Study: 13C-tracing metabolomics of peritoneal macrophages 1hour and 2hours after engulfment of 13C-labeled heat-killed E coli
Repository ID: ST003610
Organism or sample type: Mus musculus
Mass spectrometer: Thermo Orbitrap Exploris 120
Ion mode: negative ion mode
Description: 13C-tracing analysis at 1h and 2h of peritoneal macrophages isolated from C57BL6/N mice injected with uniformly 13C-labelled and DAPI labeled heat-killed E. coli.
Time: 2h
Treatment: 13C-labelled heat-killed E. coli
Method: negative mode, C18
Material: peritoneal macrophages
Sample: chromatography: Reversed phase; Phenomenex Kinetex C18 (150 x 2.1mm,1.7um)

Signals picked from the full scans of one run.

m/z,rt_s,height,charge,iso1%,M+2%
132.923,44,7.2e4,-,-,-
117.929,45,2.2e5,-,-,-
226.996,45,1.1e5,-,-,-
290.945,45,7.6e4,-,-,-
96.970,45,6.2e5,-,-,-
187.010,45,1.3e5,-,-,-
195.906,45,1.1e5,-,-,-
201.026,46,2.1e5,-,-,-
136.107,46,1.8e5,-,-,-
187.010,46,1.5e5,1,7,-
202.987,47,3.9e5,-,-,-
188.972,47,1.3e5,-,-,-
187.010,47,1.3e5,-,-,-
134.895,47,5.0e5,-,-,-
101.024,47,1.7e5,-,-,-
174.992,47,1.0e5,-,-,-
160.977,47,6.7e4,-,-,-
84.991,48,9.2e4,-,-,-
188.972,48,1.3e5,-,-,-
187.010,48,1.3e5,-,-,-
96.960,49,6.3e4,-,-,-
134.895,50,5.3e5,-,-,-
136.892,50,1.8e5,-,-,-
156.895,51,1.1e5,-,-,-
83.025,52,2.5e5,-,-,-
126.965,52,4.3e5,-,-,-
68.014,52,1.4e5,-,-,-
143.916,52,1.1e5,-,-,-
134.895,53,5.4e5,-,-,-
127.001,53,4.3e5,-,-,-
156.895,53,1.2e5,-,-,-
89.024,53,1.2e5,-,-,-
164.896,53,8.9e4,-,-,-
134.895,55,3.7e5,-,-,-
156.895,57,1.2e5,-,-,-
89.024,57,1.2e5,-,-,-
84.991,57,7.3e4,-,-,-
164.072,58,1.4e5,-,-,-
93.021,58,1.1e5,-,-,-
98.025,58,9.1e4,-,-,-
127.001,58,4.1e5,-,-,-
141.017,59,6.9e5,-,-,-
89.024,59,1.2e5,-,-,-
174.955,59,1.4e5,-,-,-
80.002,59,7.5e4,-,-,-
103.040,59,3.1e5,-,-,-
117.929,60,2.1e5,-,-,-
127.001,60,4.0e5,-,-,-
143.916,60,1.5e5,-,-,-
114.934,60,1.0e5,-,-,-
134.895,60,4.0e5,-,-,-
156.895,60,1.3e5,-,-,-
251.104,60,1.1e5,1,14,-
78.919,61,3.6e5,-,-,-
127.001,62,4.0e5,-,-,-
96.970,62,2.7e5,-,-,-
188.972,62,1.1e5,-,-,-
83.025,62,2.8e5,1,4,-
98.025,62,9.9e4,-,-,-
161.022,62,8.2e4,-,-,-
93.021,63,1.0e5,-,-,-
156.895,63,1.2e5,-,-,-
127.001,63,3.9e5,-,-,-
89.024,64,1.3e5,-,-,-
127.001,64,3.8e5,-,-,-
117.929,64,2.1e5,-,-,-
187.010,64,1.2e5,-,-,-
80.002,65,7.3e4,-,-,-
96.960,65,6.7e4,-,-,-
94.981,65,8.6e4,-,-,-
176.970,66,6.5e4,-,-,-
174.955,66,1.5e5,-,-,-
187.010,66,1.3e5,-,-,-
188.972,66,1.1e5,-,-,-
134.895,66,4.3e5,-,-,-
78.919,66,3.7e5,-,-,-
126.965,67,4.1e5,-,-,-
75.009,67,1.1e5,-,-,-
117.929,67,2.2e5,-,-,-
126.965,67,4.3e5,-,-,-
83.025,67,2.8e5,-,-,-
156.895,67,1.2e5,-,-,-
93.021,67,1.1e5,-,-,-
75.009,67,9.7e4,-,-,-
127.001,68,3.8e5,-,-,-
187.010,68,1.3e5,-,-,-
134.895,68,4.6e5,-,-,-
240.871,68,9.9e4,-,-,-
173.102,68,8.9e4,-,-,-
143.916,68,1.5e5,-,-,-
89.024,68,1.1e5,-,-,-
177.968,69,2.9e5,-,-,-
188.972,69,1.2e5,-,-,-
134.895,69,5.4e5,-,-,-
78.919,69,3.7e5,-,-,-
187.010,69,1.2e5,-,-,-
80.002,69,7.6e4,-,-,-
160.038,69,7.4e4,-,-,-
93.021,70,1.2e5,-,-,-
141.017,70,6.8e5,-,-,-
238.870,70,6.6e4,-,-,-
121.030,70,6.6e4,-,-,-
127.001,71,3.9e5,-,-,-
103.040,71,2.8e5,-,-,-
156.895,71,1.2e5,-,-,-
89.024,71,1.2e5,-,-,-
158.893,72,7.6e4,-,-,-
117.929,72,2.2e5,-,-,-
141.017,72,6.6e5,-,-,-
127.001,72,4.0e5,-,-,-
155.002,72,7.0e4,-,-,-
134.895,72,6.1e5,-,-,-
135.895,72,6.7e4,-,-,-
221.958,73,2.3e5,-,-,-
75.009,73,8.8e4,-,-,-
93.021,73,1.0e5,1,6,-
98.025,73,9.2e4,-,-,-
187.010,73,1.3e5,-,-,-
164.896,73,9.0e4,-,-,-
134.895,74,4.2e5,-,-,-
236.971,74,3.5e5,-,-,-
117.929,74,2.0e5,-,-,-
96.970,74,1.8e5,-,-,-
174.955,74,1.6e5,-,-,-
156.895,74,1.3e5,-,-,-
141.017,74,6.7e5,-,-,-
78.919,74,3.6e5,-,-,-
89.024,74,1.1e5,-,-,-
96.970,75,1.9e5,-,-,-
89.024,76,1.2e5,-,-,-
188.972,76,9.6e4,-,-,-
117.929,76,2.2e5,-,-,-
96.970,77,1.9e5,-,-,-
156.895,77,1.1e5,-,-,-
127.001,77,3.7e5,-,-,-
83.025,77,2.4e5,-,-,-
126.965,78,4.2e5,-,-,-
187.010,78,1.3e5,-,-,-
80.917,78,4.0e5,-,-,-
141.017,78,6.9e5,-,-,-
127.001,78,4.0e5,-,-,-
143.916,78,1.5e5,-,-,-
93.021,79,1.2e5,-,-,-
188.972,79,1.1e5,-,-,-
117.929,79,2.1e5,-,-,-
134.895,80,3.2e5,-,-,-
103.040,80,2.8e5,-,-,-
89.024,80,1.1e5,-,-,-
134.895,80,5.1e5,-,-,-
187.010,80,1.2e5,-,-,-
78.919,80,3.4e5,-,-,-
143.916,80,1.1e5,-,-,-
141.017,81,6.5e5,-,-,-
127.001,81,3.9e5,-,-,-
156.895,81,1.1e5,-,-,-
158.893,81,7.8e4,-,-,-
89.024,81,9.9e4,-,-,-
132.923,81,6.8e4,-,-,-
174.955,82,1.5e5,-,-,-
156.895,82,1.2e5,-,-,-
78.919,82,3.5e5,-,-,-
89.024,82,1.0e5,-,-,-
121.030,82,6.7e4,-,-,-
147.959,83,6.9e4,-,-,-
174.955,83,1.4e5,-,-,-
126.965,84,4.3e5,-,-,-
78.919,84,3.3e5,-,-,-
187.010,84,1.2e5,-,-,-
188.972,84,1.1e5,-,-,-
75.009,84,1.0e5,-,-,-
98.025,84,8.5e4,-,-,-
89.024,84,1.0e5,-,-,-
221.093,84,8.5e4,-,-,-
127.001,85,3.9e5,-,-,-
221.958,85,2.4e5,-,-,-
98.025,85,8.4e4,-,-,-
103.040,87,2.8e5,-,-,-
194.906,87,3.0e5,-,-,-
188.972,87,1.0e5,-,-,-
126.965,87,4.1e5,-,-,-
177.968,87,3.3e5,-,-,-
96.970,87,1.6e5,-,-,-
141.017,88,6.5e5,-,-,-
187.010,88,1.3e5,-,-,-
158.893,88,8.0e4,-,-,-
127.001,88,3.8e5,-,-,-
112.986,88,3.2e5,-,-,-
93.021,88,1.2e5,-,-,-
164.896,88,9.0e4,-,-,-
134.895,88,4.2e5,-,-,-
112.999,88,6.4e4,-,-,-
96.960,89,8.0e4,-,-,-
121.030,89,6.6e4,-,-,-
158.893,89,7.3e4,-,-,-
141.017,90,6.5e5,-,-,-
126.965,90,4.0e5,-,-,-
96.970,90,1.4e5,-,-,-
188.972,90,1.0e5,-,-,-
96.960,90,6.4e4,-,-,-
101.024,91,1.6e5,-,-,-
156.895,91,1.1e5,-,-,-
66.010,91,9.2e4,-,-,-
126.965,91,4.2e5,-,-,-
136.892,91,1.2e5,-,-,-
134.895,92,3.3e5,-,-,-
83.025,92,2.4e5,-,-,-
126.965,93,4.2e5,-,-,-
134.895,93,4.1e5,-,-,-
141.017,93,6.6e5,-,-,-
80.917,93,3.7e5,-,-,-
141.017,94,6.7e5,-,-,-
136.892,94,1.4e5,-,-,-
162.893,94,1.9e5,-,-,-
101.024,94,1.5e5,-,-,-
126.965,95,4.0e5,-,-,-
83.025,95,2.4e5,-,-,-
98.025,95,8.0e4,-,-,-
187.010,95,1.4e5,-,-,-
80.917,96,3.5e5,-,-,-
121.030,96,6.3e4,-,-,-
134.895,97,3.8e5,-,-,-
103.040,97,2.6e5,-,-,-
80.002,97,7.1e4,-,-,-
147.959,97,6.6e4,-,-,-
112.986,97,3.2e5,-,-,-
158.893,97,7.0e4,-,-,-
80.917,98,3.6e5,-,-,-
141.017,98,6.8e5,-,-,-
134.895,98,3.7e5,-,-,-
187.010,98,1.5e5,-,-,-
160.893,98,1.2e5,-,-,-
126.965,99,4.1e5,-,-,-
177.968,99,3.6e5,1,6,-
221.958,99,3.0e5,-,-,-
163.953,99,8.3e4,-,-,-
103.040,100,4.6e5,-,-,-
80.917,100,3.7e5,-,-,-
187.098,100,1.8e5,1,9,-
92.928,100,6.7e4,-,-,-
127.001,100,4.3e5,-,-,-
207.942,100,9.5e4,-,-,-
134.047,101,2.8e5,-,-,-
160.939,101,6.4e4,-,-,-
229.156,101,9.3e4,1,10,-
253.061,101,7.3e4,-,-,-
199.007,101,1.4e5,-,-,-
174.955,101,1.9e5,-,-,-
188.972,101,1.8e5,-,-,-
143.916,101,1.7e5,-,-,-
261.128,102,3.8e5,1,15,-
83.025,102,2.5e5,-,-,-
320.173,102,8.9e4,-,-,-
247.119,102,8.5e4,-,-,-
164.072,102,6.9e4,-,-,-
214.120,102,3.2e5,-,-,-
586.917,102,1.9e5,3,84,-
118.904,102,1.8e5,-,-,-
227.140,102,1.5e5,1,10,-
880.878,102,1.4e5,-,-,-
293.151,102,3.8e5,1,16,-
116.907,102,2.2e5,-,-,-
201.113,102,1.4e5,-,-,-
268.059,102,9.9e4,-,-,-
160.897,102,8.3e4,-,-,-
176.950,102,7.8e4,-,-,-
120.901,102,6.6e4,-,-,-
260.104,102,6.6e4,-,-,-
267.081,102,5.3e5,1,12,-
273.098,102,2.8e5,1,14,-
165.019,102,1.0e5,-,-,-
375.039,102,7.0e4,-,-,-
275.114,103,2.9e5,1,12,-
106.041,103,9.1e4,-,-,-
375.166,103,7.5e4,-,-,-
259.119,103,5.2e5,1,14,-
327.135,103,4.4e5,1,20,-
263.140,103,3.8e5,1,14,-
611.310,103,2.0e5,2,80,-
85.030,103,2.0e5,-,-,-
257.103,103,1.9e5,-,-,-
634.275,103,1.6e5,-,-,-
187.010,103,1.6e5,-,-,-
303.139,103,1.1e5,-,-,-
887.886,103,9.0e4,-,-,-
199.098,103,7.2e4,-,-,-
229.108,103,6.7e4,-,-,-
261.134,103,6.1e5,1,11,-
689.361,103,1.6e5,2,71,-
917.970,103,1.2e5,1,43,-
215.092,103,9.0e4,-,-,-
213.012,103,7.7e4,-,-,-
185.028,104,2.3e5,-,-,-
295.112,104,1.4e5,-,-,-
199.025,104,6.5e4,-,-,-
588.266,104,1.4e5,2,71,-
360.239,104,1.4e5,-,-,-
616.777,104,1.0e5,2,60,-
389.182,104,9.0e4,-,-,-
337.123,104,7.3e4,-,-,-
273.134,104,1.2e5,-,-,-
353.049,104,4.0e5,1,20,-
207.012,104,3.4e5,-,-,-
182.010,104,2.4e5,-,-,-
201.026,104,2.1e5,-,-,-
178.067,104,1.3e5,-,-,-
256.155,104,8.2e4,-,-,-
172.994,104,7.2e4,-,-,-
212.979,105,5.6e5,-,-,-
243.124,105,2.2e5,1,13,-
213.015,105,1.3e5,-,-,-
157.087,105,1.3e5,-,-,-
176.970,105,9.5e4,-,-,-
183.005,105,8.8e4,-,-,-
557.331,105,8.5e4,-,-,-
316.167,105,8.1e4,-,-,-
231.124,105,7.6e4,-,-,-
209.095,105,6.9e4,-,-,-
361.150,105,4.4e5,1,18,-
145.043,105,4.0e5,1,11,-
287.150,105,1.8e5,-,-,-
159.103,105,1.7e5,-,-,-
171.066,105,1.6e5,-,-,-
241.996,105,1.2e5,-,-,-
185.075,105,1.2e5,-,-,-
231.160,105,1.1e5,-,-,-
333.092,105,1.0e5,-,-,-
192.049,105,8.3e4,-,-,-
255.124,105,7.9e4,-,-,-
80.917,105,4.0e5,-,-,-
173.118,105,3.6e5,-,-,-
183.103,105,2.7e5,1,11,-
311.140,105,1.6e5,1,22,-
403.197,105,1.1e5,-,-,-
115.921,105,9.4e4,-,-,-
214.145,105,4.6e5,1,13,-
236.971,105,4.1e5,-,-,-
297.171,105,1.7e5,-,-,-
232.975,105,1.4e5,-,-,-
295.122,105,1.3e5,-,-,-
461.167,105,1.2e5,-,-,-
192.083,105,9.3e4,-,-,-
144.923,105,8.5e4,-,-,-
201.077,106,8.3e4,-,-,-
222.956,106,7.7e4,-,-,-
165.056,106,7.4e4,-,-,-
181.087,106,7.2e4,-,-,-
227.129,106,2.4e5,1,16,-
262.033,106,1.2e5,-,-,-
227.041,106,1.2e5,-,-,-
257.139,106,1.2e5,-,-,-
197.020,106,6.5e4,-,-,-
269.140,106,9.8e4,-,-,-
211.098,106,9.3e4,-,-,-
213.113,106,9.0e4,-,-,-
236.096,107,3.8e5,-,-,-
149.061,107,3.2e5,-,-,-
234.064,107,2.7e5,2,30,-
224.056,107,7.3e4,-,-,-
235.979,107,6.5e4,-,-,-
221.067,107,6.8e5,-,-,-
245.139,107,2.0e5,-,-,-
303.145,107,9.5e4,-,-,-
241.057,107,6.8e4,-,-,-
157.069,107,6.5e4,-,-,-
134.895,107,4.4e5,-,-,-
187.134,107,4.1e5,-,-,-
241.574,107,3.1e5,-,-,-
417.213,107,2.5e5,1,22,-
247.072,107,2.0e5,-,-,-
483.152,107,1.7e5,-,-,-
242.070,107,1.7e5,-,-,-
290.028,107,1.3e5,-,-,-
175.080,107,1.1e5,-,-,-
505.134,107,7.1e4,-,-,-
112.986,107,6.0e5,-,-,-
185.082,107,3.6e5,-,-,-
189.077,107,3.3e5,-,-,-
281.143,107,2.9e5,-,-,-
322.000,107,2.4e5,1,23,-
115.040,107,1.9e5,-,-,-
289.129,107,1.7e5,-,-,-
343.140,107,1.3e5,-,-,-
331.140,107,1.2e5,-,-,-
354.031,107,1.1e5,-,-,-
687.272,107,1.0e5,-,-,-
253.047,107,8.8e4,-,-,-
217.010,107,8.4e4,-,-,-
547.113,107,6.7e4,-,-,-
103.040,108,6.9e5,-,-,-
149.061,108,6.2e5,1,10,-
519.149,108,4.1e5,1,28,-
101.024,108,2.7e5,-,-,-
380.051,108,2.3e5,-,-,-
331.972,108,1.1e5,-,-,-
317.124,108,9.4e4,-,-,-
289.166,108,7.1e4,-,-,-
737.252,108,7.0e4,-,-,-
305.991,108,6.3e4,-,-,-
300.044,108,3.7e5,-,-,-
87.009,108,2.7e5,-,-,-
